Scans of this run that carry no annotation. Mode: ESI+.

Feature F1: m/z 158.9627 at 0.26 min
{"ms2": [[90.9745, 1.00], [98.9646, 0.08], [112.0268, 0.09], [115.0868, 0.09], [158.9630, 0.11]]}

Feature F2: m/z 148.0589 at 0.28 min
{"ms2": [[84.0415, 0.20], [84.0783, 0.07], [88.0361, 0.04], [90.0545, 0.02], [102.0521, 0.16], [130.0483, 0.37], [130.0835, 0.12], [131.0517, 0.01], [131.0867, 0.02], [148.0583, 1.00]]}

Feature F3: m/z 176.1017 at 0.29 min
{"ms2": [[113.0686, 0.18], [115.0823, 0.04], [116.0684, 0.04], [157.0562, 0.04], [159.0748, 1.00], [160.0763, 0.06], [176.1010, 0.61]]}

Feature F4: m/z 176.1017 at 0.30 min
{"ms2": [[113.0680, 0.17], [114.0539, 0.04], [115.0843, 0.05], [116.0694, 0.04], [130.0461, 0.03], [157.0593, 0.06], [159.0750, 1.00], [160.0776, 0.05], [176.1012, 0.57]]}

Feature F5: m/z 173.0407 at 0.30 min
{"ms2": [[83.0562, 0.02], [84.0419, 0.07], [90.0507, 0.01], [102.0501, 0.01], [102.9650, 0.01], [111.0534, 0.05], [116.0644, 0.01], [125.9825, 0.01], [129.0290, 0.01], [129.0625, 0.07], [129.1047, 0.01], [130.0471, 0.10], [135.0338, 0.01], [151.1140, 0.02], [154.0852, 0.01], [157.0593, 0.12], [168.9770, 0.02], [173.0404, 1.00]]}

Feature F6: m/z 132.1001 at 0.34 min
{"ms2": [[86.0934, 0.88], [87.0970, 0.04], [132.1001, 1.00]]}

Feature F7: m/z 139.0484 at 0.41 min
{"ms2": [[95.0049, 0.04], [98.9721, 0.08], [111.9657, 0.08], [116.9853, 0.31], [120.0391, 0.05], [120.9943, 0.07], [121.0385, 0.29], [121.0582, 0.09], [122.0671, 0.10], [126.9677, 0.06], [134.9966, 0.08], [139.0487, 1.00]]}

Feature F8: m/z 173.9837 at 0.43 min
{"ms2": [[84.0775, 0.09], [95.0841, 0.08], [102.0888, 0.09], [114.9451, 0.19], [115.0341, 0.08], [118.0832, 0.42], [129.0999, 0.27], [132.9567, 0.24], [133.9561, 0.10], [146.0270, 0.11], [147.0560, 0.12], [151.9839, 0.11], [155.9712, 0.32], [156.0166, 0.10], [157.0572, 0.15], [157.9718, 0.08], [159.0746, 0.22], [173.9816, 1.00]]}

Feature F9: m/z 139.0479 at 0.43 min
{"ms2": [[96.9907, 0.08], [97.0352, 0.18], [98.9735, 0.60], [116.9808, 0.20], [121.0374, 0.15], [125.9615, 0.08], [126.9410, 0.05], [134.9825, 0.08], [139.0502, 1.00]]}

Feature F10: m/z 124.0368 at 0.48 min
{"ms2": [[84.9477, 0.05], [102.9618, 0.03], [119.0141, 0.03], [120.9780, 0.03], [124.0369, 1.00]]}

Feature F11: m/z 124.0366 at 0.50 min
{"ms2": [[84.9548, 0.12], [124.0377, 1.00]]}

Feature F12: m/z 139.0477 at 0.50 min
{"ms2": [[78.9904, 0.11], [96.9925, 0.11], [98.9724, 0.40], [116.9633, 0.09], [116.9833, 0.12], [120.0332, 0.06], [121.0357, 0.08], [121.0623, 0.09], [139.0496, 1.00]]}

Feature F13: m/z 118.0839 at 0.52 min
{"ms2": [[85.0085, 0.15], [98.9705, 0.05], [101.0551, 0.08], [111.0076, 0.14], [118.0842, 1.00]]}

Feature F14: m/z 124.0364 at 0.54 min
{"ms2": [[84.9592, 0.05], [121.0328, 0.07], [124.0379, 1.00]]}

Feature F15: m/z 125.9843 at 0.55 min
{"ms2": [[84.9561, 1.00], [102.9679, 0.13], [116.9722, 0.09], [121.0323, 0.09]]}

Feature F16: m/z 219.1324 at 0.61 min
{"ms2": [[101.0704, 0.15], [116.9784, 0.11], [118.0762, 0.09], [131.0840, 0.12], [132.0090, 0.13], [136.0630, 0.15], [150.9685, 0.14], [162.9986, 0.15], [173.1292, 0.15], [176.0212, 0.09], [177.0009, 0.11], [188.1075, 0.13], [191.9693, 0.10], [192.9919, 0.09], [195.0165, 0.11], [200.0914, 0.09], [201.1298, 0.26], [219.1306, 1.00]]}

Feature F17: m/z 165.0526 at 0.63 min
{"ms2": [[84.9551, 0.24], [90.0486, 0.06], [103.0495, 0.09], [112.0304, 0.12], [119.0456, 0.10], [120.0755, 0.13], [122.0254, 0.17], [123.0409, 0.18], [125.9836, 0.23], [141.0183, 0.22], [144.0033, 0.16], [147.0296, 0.11], [147.9926, 0.08], [149.0017, 0.09], [165.0528, 1.00]]}

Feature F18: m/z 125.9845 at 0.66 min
{"ms2": [[84.9566, 1.00], [102.9645, 0.05], [108.9537, 0.07], [112.9444, 0.05], [120.9721, 0.09], [125.9823, 0.12]]}

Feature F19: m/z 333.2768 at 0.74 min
{"ms2": [[93.0673, 0.13], [120.0894, 0.12], [121.0940, 0.12], [129.1040, 0.15], [130.1011, 0.11], [133.1022, 0.16], [146.1072, 0.14], [149.0636, 0.11], [154.0448, 0.22], [165.1200, 0.12], [203.0512, 0.13], [211.0998, 0.19], [216.0987, 0.11], [235.1674, 0.13], [273.0780, 0.12], [313.2057, 0.16], [331.2585, 0.69], [333.2745, 1.00]]}

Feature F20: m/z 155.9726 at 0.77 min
{"ms2": [[98.9741, 0.40], [111.9809, 0.18], [113.9530, 0.07], [116.9767, 0.15], [122.9935, 0.22], [131.9766, 0.10], [132.9548, 0.77], [134.9951, 0.13], [135.9456, 0.13], [142.9576, 0.19], [150.9673, 0.60], [151.9726, 0.10], [152.9720, 0.08], [155.9734, 1.00]]}

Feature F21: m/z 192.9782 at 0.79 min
{"ms2": [[81.0387, 0.10], [89.0571, 0.11], [98.9645, 0.10], [101.0725, 0.20], [132.9557, 0.10], [140.9583, 0.14], [146.9906, 0.10], [150.9658, 0.10], [150.9826, 0.12], [153.9788, 0.12], [164.0388, 0.17], [164.9804, 0.35], [171.9847, 0.19], [173.9874, 0.19], [176.9799, 0.13], [178.0486, 0.20], [183.0127, 0.21], [192.9771, 1.00]]}

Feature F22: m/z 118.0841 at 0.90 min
{"ms2": [[98.9722, 0.16], [100.7193, 0.06], [115.5002, 0.10], [118.0838, 1.00]]}

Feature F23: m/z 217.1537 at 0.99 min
{"ms2": [[116.9868, 0.12], [132.0991, 0.27], [132.9398, 0.15], [132.9544, 0.21], [140.0040, 0.12], [150.9638, 0.12], [155.9749, 0.32], [156.9640, 0.16], [167.0207, 0.11], [173.1311, 0.14], [173.9850, 0.40], [174.9888, 0.16], [181.0554, 0.13], [185.1177, 0.18], [191.9259, 0.11], [191.9925, 0.15], [192.9725, 0.14], [217.1526, 1.00]]}

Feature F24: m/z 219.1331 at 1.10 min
{"ms2": [[85.9297, 0.05], [86.0932, 0.11], [126.0908, 0.09], [128.1041, 0.06], [131.0009, 0.05], [132.0990, 0.52], [140.0005, 0.04], [142.9551, 0.06], [144.9221, 0.06], [148.9631, 0.04], [149.0123, 0.07], [150.9729, 0.06], [158.9987, 0.07], [173.1279, 0.15], [177.0082, 0.05], [196.9254, 0.07], [219.1318, 1.00]]}

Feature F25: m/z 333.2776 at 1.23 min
{"ms2": [[95.0821, 0.10], [97.0684, 0.11], [120.0777, 0.15], [123.1105, 0.11], [159.0786, 0.12], [161.0952, 0.13], [166.0877, 0.21], [167.0898, 0.11], [214.1089, 0.13], [233.1458, 0.10], [238.0110, 0.16], [247.1222, 0.12], [295.0681, 0.10], [312.9468, 0.11], [320.2686, 0.14], [331.1197, 0.12], [331.2581, 1.00], [333.2728, 0.66]]}

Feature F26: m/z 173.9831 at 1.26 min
{"ms2": [[98.9811, 0.07], [110.9637, 0.14], [112.0272, 0.11], [113.0592, 0.07], [115.0345, 0.09], [121.0021, 0.07], [125.9637, 0.09], [127.0747, 0.08], [129.9909, 0.08], [131.9272, 0.08], [132.9563, 0.13], [134.9930, 0.08], [139.0773, 0.09], [142.9499, 0.14], [149.9444, 0.11], [150.9702, 0.45], [155.9724, 0.30], [173.9828, 1.00]]}

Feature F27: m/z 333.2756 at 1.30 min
{"ms2": [[120.0795, 0.14], [159.0171, 0.16], [164.1044, 0.13], [169.0780, 0.13], [169.0960, 0.17], [183.1132, 0.19], [193.1628, 0.12], [201.1499, 0.18], [202.0965, 0.12], [205.0737, 0.13], [219.0788, 0.12], [237.1883, 0.12], [245.2279, 0.12], [265.2160, 0.14], [297.2749, 0.15], [331.1904, 0.14], [331.2607, 1.00], [333.2741, 0.85]]}

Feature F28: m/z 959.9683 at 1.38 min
{"ms2": [[156.0401, 0.08], [175.0381, 0.10], [345.0551, 0.09], [470.4241, 0.08], [473.3506, 0.08], [561.0925, 0.08], [589.6060, 0.10], [627.9536, 0.08], [630.0230, 0.13], [660.2061, 0.09], [697.8228, 0.08], [712.2252, 0.09], [861.4801, 0.10], [910.2441, 0.09], [954.5013, 0.10], [955.5150, 0.10], [957.6109, 0.08], [959.9792, 1.00]]}

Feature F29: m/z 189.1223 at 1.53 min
{"ms2": [[75.0507, 0.05], [86.0928, 0.24], [95.0803, 0.04], [116.0652, 0.04], [121.0305, 0.05], [128.9837, 0.05], [132.1003, 0.53], [135.0432, 0.05], [143.1160, 0.45], [144.1170, 0.05], [145.1336, 0.04], [150.1183, 0.07], [159.9748, 0.05], [161.9848, 0.04], [171.1084, 0.13], [174.1076, 0.05], [177.9820, 0.05], [189.1215, 1.00]]}

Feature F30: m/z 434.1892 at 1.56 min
{"ms2": [[139.0476, 0.06], [149.0396, 0.05], [151.0834, 0.07], [164.9821, 0.06], [169.0968, 0.09], [184.1056, 0.06], [201.0660, 0.10], [202.1833, 0.07], [213.2459, 0.08], [240.1753, 0.06], [301.0320, 0.05], [324.1654, 0.06], [373.2141, 0.08], [375.2103, 0.05], [411.9003, 0.06], [418.1657, 0.07], [432.2657, 0.07], [434.1873, 1.00]]}

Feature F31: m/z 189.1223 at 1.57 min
{"ms2": [[86.0940, 0.11], [118.9999, 0.03], [130.0839, 0.04], [130.9967, 0.03], [132.0997, 0.44], [133.1020, 0.03], [140.0307, 0.03], [143.1167, 0.65], [144.1237, 0.04], [148.9969, 0.03], [160.0382, 0.04], [162.9690, 0.03], [164.9100, 0.03], [165.1151, 0.06], [171.1124, 0.03], [173.1271, 0.04], [175.1227, 0.03], [189.1214, 1.00]]}

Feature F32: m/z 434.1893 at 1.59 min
{"ms2": [[169.0955, 0.13], [201.0696, 0.06], [220.1498, 0.04], [226.1223, 0.03], [240.1804, 0.03], [249.1015, 0.03], [257.1353, 0.03], [257.1937, 0.03], [272.1396, 0.05], [272.7869, 0.03], [323.1562, 0.05], [333.1511, 0.03], [339.1713, 0.03], [348.1328, 0.04], [375.1524, 0.04], [392.1750, 0.03], [429.1338, 0.03], [434.1904, 1.00]]}

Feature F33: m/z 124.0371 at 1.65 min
{"ms2": [[84.9525, 0.14], [90.9449, 0.05], [102.9678, 0.06], [113.9648, 0.06], [120.9805, 0.07], [124.0379, 1.00]]}

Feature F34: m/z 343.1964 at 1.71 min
{"ms2": [[116.0673, 0.13], [129.1001, 0.14], [147.0741, 0.20], [178.2089, 0.12], [186.0872, 0.13], [187.0495, 0.21], [189.0376, 0.14], [213.1589, 0.15], [244.1301, 1.00], [245.1365, 0.14], [269.1477, 0.12], [279.1241, 0.12], [315.0302, 0.13], [316.0225, 0.13], [325.1760, 0.16], [326.1613, 0.24], [331.2127, 0.17], [343.1932, 0.50]]}

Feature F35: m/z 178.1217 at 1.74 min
{"ms2": [[86.0950, 0.10], [119.0472, 0.24], [121.0648, 0.07], [123.9974, 0.03], [129.0054, 0.04], [130.9617, 0.05], [131.0013, 0.04], [132.9685, 0.02], [137.8596, 0.08], [149.0130, 0.07], [156.0769, 0.05], [158.0320, 0.12], [158.9937, 0.04], [167.0206, 0.04], [178.1206, 1.00]]}

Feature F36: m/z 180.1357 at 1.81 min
{"ms2": [[84.0777, 0.41], [86.0933, 0.64], [102.1104, 0.10], [111.9638, 0.08], [116.0708, 0.08], [116.9834, 0.07], [123.0528, 0.07], [129.1006, 1.00], [132.0993, 0.22], [133.1049, 0.08], [143.0398, 0.08], [149.1211, 0.10], [152.0372, 0.09], [152.1449, 0.08], [157.1310, 0.46], [157.9739, 0.15], [158.1324, 0.11], [167.1375, 0.08]]}

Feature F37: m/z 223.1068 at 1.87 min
{"ms2": [[116.0639, 0.03], [120.0780, 0.59], [121.0824, 0.09], [123.0669, 0.04], [129.1009, 0.04], [130.0658, 0.06], [135.0455, 0.03], [149.0523, 0.06], [163.0551, 0.04], [166.0849, 1.00], [167.0898, 0.10], [177.1001, 0.29], [182.9646, 0.05], [193.0952, 0.04], [199.0644, 0.03], [200.0003, 0.03], [223.1049, 0.69]]}

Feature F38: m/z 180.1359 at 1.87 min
{"ms2": [[84.0772, 0.37], [86.0929, 0.55], [97.0957, 0.08], [101.1121, 0.13], [112.0511, 0.07], [115.9730, 0.07], [116.0673, 0.18], [116.9860, 0.07], [117.9862, 0.08], [118.0804, 0.08], [129.0740, 0.06], [129.1003, 1.00], [134.0992, 0.07], [138.0527, 0.08], [147.1137, 0.07], [157.1339, 0.24], [173.1369, 0.07], [174.9355, 0.08]]}

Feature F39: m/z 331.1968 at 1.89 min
{"ms2": [[86.0924, 0.75], [107.0075, 0.19], [116.0675, 0.26], [127.0857, 0.23], [129.1007, 0.44], [132.1042, 0.25], [136.0747, 0.25], [141.1008, 0.37], [154.0930, 0.26], [157.1323, 0.19], [169.0975, 0.22], [183.0739, 0.29], [185.1648, 0.43], [186.1213, 0.76], [200.1005, 0.63], [213.1617, 0.31], [214.1166, 1.00], [243.1370, 0.40]]}

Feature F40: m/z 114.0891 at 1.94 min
{"ms2": [[79.0356, 0.01], [90.9454, 0.13], [97.9651, 0.01], [100.9414, 0.01], [108.9541, 0.02], [111.0197, 0.02], [114.0883, 1.00]]}

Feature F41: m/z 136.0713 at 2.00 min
{"ms2": [[91.0575, 0.13], [136.0694, 1.00]]}

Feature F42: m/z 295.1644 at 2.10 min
{"ms2": [[84.0404, 0.38], [84.0780, 0.30], [86.0433, 0.12], [86.0947, 0.11], [87.1016, 0.11], [116.0650, 0.14], [117.0674, 0.13], [120.0798, 0.33], [130.0527, 0.26], [130.1003, 0.17], [136.0422, 0.23], [136.0741, 1.00], [137.0667, 0.12], [166.0844, 0.35], [186.0890, 0.11], [201.1163, 0.11], [215.1117, 0.13], [237.1253, 0.11]]}

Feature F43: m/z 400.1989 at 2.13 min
{"ms2": [[110.0694, 0.46], [118.0875, 0.62], [129.1010, 0.43], [136.0704, 0.30], [185.0592, 0.30], [187.1045, 0.36], [187.1519, 0.35], [193.0967, 0.32], [213.1637, 0.54], [217.1167, 0.47], [229.1489, 0.72], [235.1181, 0.73], [263.1359, 1.00], [291.1414, 0.28], [363.0114, 0.28], [382.1935, 0.57], [397.7021, 0.31], [398.2063, 0.36]]}

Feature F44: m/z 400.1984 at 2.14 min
{"ms2": [[110.0688, 0.46], [111.0317, 0.18], [186.0965, 0.20], [187.1092, 0.49], [193.0064, 0.14], [229.1522, 0.20], [235.1232, 0.18], [258.9890, 0.15], [263.1372, 0.44], [286.1609, 0.17], [295.1104, 0.14], [338.2068, 0.20], [340.1487, 0.22], [348.7089, 0.15], [351.7368, 0.14], [364.1714, 0.18], [398.2304, 0.21], [400.2030, 1.00]]}

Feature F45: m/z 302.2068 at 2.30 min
{"ms2": [[86.0936, 0.30], [116.0642, 0.10], [118.0834, 0.14], [129.1005, 0.09], [132.1001, 0.37], [143.1154, 0.94], [157.1303, 0.38], [171.1121, 1.00], [172.1149, 0.34], [185.1263, 0.76], [201.1209, 0.10], [202.1140, 0.10], [203.1353, 0.09], [272.1572, 0.12], [283.2682, 0.14], [284.1970, 0.10], [300.6876, 0.22], [302.2038, 0.84]]}

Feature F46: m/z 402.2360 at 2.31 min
{"ms2": [[84.0394, 0.20], [86.0939, 0.56], [120.0796, 0.36], [130.0475, 0.34], [189.1208, 0.19], [231.1741, 0.25], [235.1432, 0.18], [237.1258, 0.23], [253.1155, 0.19], [272.1223, 0.18], [289.1526, 0.34], [317.0418, 0.18], [318.0968, 0.16], [346.1901, 0.17], [384.1738, 0.27], [400.1803, 0.25], [400.2214, 0.18], [402.2376, 1.00]]}

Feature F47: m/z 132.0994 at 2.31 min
{"ms2": [[86.0717, 0.10], [86.0921, 0.95], [112.9901, 0.09], [113.9611, 0.28], [115.9055, 0.04], [132.0992, 1.00]]}

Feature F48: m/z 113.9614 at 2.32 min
{"ms2": [[81.8683, 0.14], [90.9442, 0.19], [113.9613, 1.00]]}

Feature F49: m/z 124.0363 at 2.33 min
{"ms2": [[104.0208, 0.09], [107.0669, 0.05], [112.9106, 0.07], [113.9594, 0.16], [124.0368, 1.00]]}

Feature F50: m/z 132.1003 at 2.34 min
{"ms2": [[86.0935, 1.00], [113.9617, 0.11], [132.0993, 0.79]]}

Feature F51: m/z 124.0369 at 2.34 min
{"ms2": [[78.0297, 0.13], [80.0485, 0.07], [84.9579, 0.08], [99.9449, 0.07], [109.9410, 0.18], [113.9620, 0.34], [124.0381, 1.00]]}

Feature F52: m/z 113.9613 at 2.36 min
{"ms2": [[90.9436, 0.21], [91.0528, 0.06], [97.9675, 0.07], [100.9388, 0.06], [108.9557, 0.07], [109.0342, 0.12], [113.9610, 1.00]]}

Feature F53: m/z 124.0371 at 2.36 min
{"ms2": [[78.0323, 0.04], [113.9569, 0.03], [115.9607, 0.03], [124.0372, 1.00]]}

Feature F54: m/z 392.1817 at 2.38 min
{"ms2": [[84.0430, 0.10], [86.0920, 0.20], [116.0690, 0.16], [120.0785, 0.17], [136.0712, 0.13], [215.1113, 0.11], [215.1363, 0.19], [216.0866, 1.00], [217.0775, 0.18], [227.1465, 0.13], [230.1046, 0.13], [240.0880, 0.27], [241.0950, 0.11], [246.1019, 0.21], [300.1108, 0.78], [386.2115, 0.11], [390.1880, 0.12], [392.1811, 0.31]]}

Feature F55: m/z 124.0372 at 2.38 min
{"ms2": [[81.0684, 0.07], [99.9456, 0.04], [109.9280, 0.04], [109.9440, 0.05], [115.9593, 0.06], [116.9816, 0.03], [124.0373, 1.00]]}

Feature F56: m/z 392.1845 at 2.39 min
{"ms2": [[86.0945, 0.14], [120.0780, 0.30], [132.1026, 0.25], [136.0726, 0.22], [216.0877, 1.00], [217.0898, 0.15], [223.1541, 0.15], [226.0780, 0.15], [240.0863, 0.17], [243.1358, 0.19], [245.1131, 0.16], [246.1056, 0.24], [277.1561, 0.19], [278.1249, 0.15], [279.1416, 0.19], [300.1075, 0.49], [361.1586, 0.14], [374.1786, 0.22]]}

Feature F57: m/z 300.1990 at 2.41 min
{"ms2": [[85.0602, 0.09], [86.0934, 0.15], [141.0614, 0.12], [143.0917, 0.31], [156.1023, 0.20], [159.0516, 0.09], [184.0982, 0.09], [193.1355, 0.45], [202.1039, 0.17], [216.1189, 0.15], [217.1302, 0.09], [230.1417, 0.09], [245.1491, 0.21], [250.1515, 0.13], [257.2532, 0.11], [271.1643, 0.10], [273.1754, 0.11], [300.1978, 1.00]]}

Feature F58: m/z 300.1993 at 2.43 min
{"ms2": [[81.0684, 0.08], [123.1146, 0.21], [143.0922, 0.25], [156.0886, 0.08], [159.0563, 0.07], [159.0942, 0.08], [160.0658, 0.12], [184.0935, 0.10], [193.1372, 0.48], [197.8468, 0.07], [202.1039, 0.13], [202.1364, 0.11], [203.1055, 0.09], [216.1224, 0.23], [227.1355, 0.16], [250.1511, 0.11], [293.7618, 0.09], [300.2001, 1.00]]}

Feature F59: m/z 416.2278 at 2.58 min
{"ms2": [[150.0593, 0.16], [166.0834, 0.17], [171.1138, 0.14], [173.1267, 0.23], [187.1396, 0.14], [202.1093, 0.29], [215.1361, 0.50], [216.1217, 0.70], [230.1500, 0.15], [247.1293, 0.19], [284.1915, 0.17], [298.2104, 0.21], [300.1406, 0.16], [300.1936, 0.14], [322.6642, 0.15], [358.1215, 0.18], [414.2595, 0.18], [416.2232, 1.00]]}

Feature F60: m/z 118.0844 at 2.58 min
{"ms2": [[98.9699, 0.07], [118.0844, 1.00]]}

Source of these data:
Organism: Mus musculus
Mass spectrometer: maXis
Study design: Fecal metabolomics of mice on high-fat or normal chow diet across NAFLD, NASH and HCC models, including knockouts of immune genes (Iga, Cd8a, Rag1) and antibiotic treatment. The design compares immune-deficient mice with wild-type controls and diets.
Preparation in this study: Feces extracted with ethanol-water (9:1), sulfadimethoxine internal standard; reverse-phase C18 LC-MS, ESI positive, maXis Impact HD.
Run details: health: NASH, HCC, no IgA; strain: C57Bl/6; time: 11 months; extract: ethanol-water (9:1); antibiotics: none; material: feces; method: reverse phase C18, ESI positive, maXis Impact HD; treatment: high-fat diet; genotype: Iga knockout
Dataset: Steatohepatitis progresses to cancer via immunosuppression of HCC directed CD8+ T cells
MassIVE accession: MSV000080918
